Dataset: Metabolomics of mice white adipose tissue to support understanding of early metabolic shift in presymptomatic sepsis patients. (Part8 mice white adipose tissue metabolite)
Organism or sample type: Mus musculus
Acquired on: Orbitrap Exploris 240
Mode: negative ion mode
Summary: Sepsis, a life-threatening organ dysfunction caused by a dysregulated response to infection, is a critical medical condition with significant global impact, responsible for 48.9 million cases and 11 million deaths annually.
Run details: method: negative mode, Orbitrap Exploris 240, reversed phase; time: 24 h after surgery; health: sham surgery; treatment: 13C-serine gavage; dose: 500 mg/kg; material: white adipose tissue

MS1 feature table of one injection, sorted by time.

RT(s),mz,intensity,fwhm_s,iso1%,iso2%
878,418.846,2.7e4,6,-,-
878,202.929,2.6e4,6,-,-
878,100.953,4.4e4,9,-,-
878,204.974,4.2e4,9,-,-
878,344.864,3.6e4,7,-,-
878,793.690,3.6e4,23,-,-
878,582.881,3.6e4,7,-,-
878,173.876,3.3e4,10,-,-
878,611.717,3.2e4,8,-,-
878,192.890,3.2e4,17,-,-
878,538.826,3.1e4,15,-,-
878,342.825,2.6e4,5,-,-
879,308.864,4.0e4,22,-,-
879,193.997,2.7e4,6,-,-
880,114.949,3.3e4,7,-,-
880,318.891,3.0e4,5,-,-
880,466.796,2.9e4,13,-,-
880,225.799,4.8e4,9,-,-
880,130.940,3.3e4,4,-,-
880,199.894,2.9e4,3,-,-
880,432.182,2.6e4,7,-,-
881,339.807,4.5e4,22,-,-
881,319.890,3.6e4,6,-,-
881,756.740,3.3e4,9,-,-
881,343.893,3.1e4,13,-,-
882,464.802,3.4e4,15,-,-
882,541.824,3.3e4,7,-,-
882,215.861,2.6e4,4,-,-
882,324.908,3.6e4,6,-,-
882,455.787,3.3e4,7,-,-
882,394.818,3.2e4,8,-,-
882,187.097,2.6e4,4,-,-
883,654.806,4.7e4,31,-,-
883,519.778,3.7e4,7,-,-
883,191.946,3.6e4,6,-,-
883,208.977,3.6e4,6,-,-
883,327.906,3.1e4,6,-,-
883,195.855,3.1e4,9,-,-
883,557.813,3.0e4,6,-,-
883,206.855,2.9e4,9,-,-
883,118.993,2.8e4,5,-,-
884,89.941,4.4e4,18,-,-
884,619.767,4.2e4,4,-,-
884,182.902,3.8e4,8,-,-
884,209.919,5.7e4,5,-,-
885,557.870,3.1e4,9,-,-
886,228.897,2.7e4,11,-,-
886,142.929,5.4e4,5,-,-
886,235.827,4.1e4,7,-,-
886,114.949,4.0e4,4,-,-
886,190.924,3.1e4,7,-,-
887,673.742,3.8e4,20,-,-
887,189.940,3.4e4,6,-,-
887,204.897,2.6e4,5,-,-
888,219.951,1.2e5,15,-,-
888,474.781,3.9e4,19,-,-
888,123.911,3.5e4,5,-,-
888,221.842,3.0e4,11,-,-
888,244.884,2.8e4,7,-,-
888,860.677,3.5e4,11,-,-
888,89.941,3.4e4,4,-,-
888,256.921,3.4e4,3,-,-
888,173.876,3.1e4,5,-,-
888,261.881,3.0e4,7,-,-
889,522.776,4.2e4,8,-,-
889,539.825,3.7e4,5,-,-
889,507.876,3.4e4,17,-,-
889,147.939,3.4e4,15,-,-
889,227.887,2.9e4,5,-,-
890,384.874,4.1e4,19,-,-
890,156.895,3.4e4,13,-,-
890,214.880,3.3e4,3,-,-
890,297.864,2.7e4,6,-,-
890,489.826,4.6e4,17,-,-
890,333.865,3.4e4,14,-,-
890,191.946,3.3e4,7,-,-
890,369.877,3.2e4,11,-,-
891,136.892,4.4e4,9,-,-
891,538.802,3.2e4,8,-,-
891,455.787,3.1e4,3,-,-
891,131.935,3.0e4,5,-,-
892,193.997,2.8e4,3,-,-
892,541.824,4.0e4,6,-,-
893,397.138,4.2e4,9,-,-
893,118.993,3.8e4,7,-,-
893,667.705,3.3e4,6,-,-
893,206.855,3.1e4,8,-,-
893,146.943,2.8e4,5,-,-
894,204.974,4.0e4,5,-,-
894,202.929,3.5e4,12,-,-
894,208.977,3.2e4,7,-,-
894,101.981,3.6e4,17,-,-
894,493.819,2.9e4,9,-,-
894,553.876,2.7e4,6,-,-
895,172.830,3.7e4,14,-,-
895,250.884,3.4e4,5,-,-
895,348.839,2.8e4,5,-,-
895,221.843,2.6e4,3,-,-
896,790.694,3.3e4,8,-,-
896,189.940,3.2e4,8,-,-
896,241.914,9.7e4,3,-,-
896,136.892,5.4e4,3,-,-
896,142.929,4.7e4,3,-,-
896,426.829,4.1e4,25,-,-
896,166.994,4.0e4,24,-,-
896,525.771,3.1e4,3,-,-
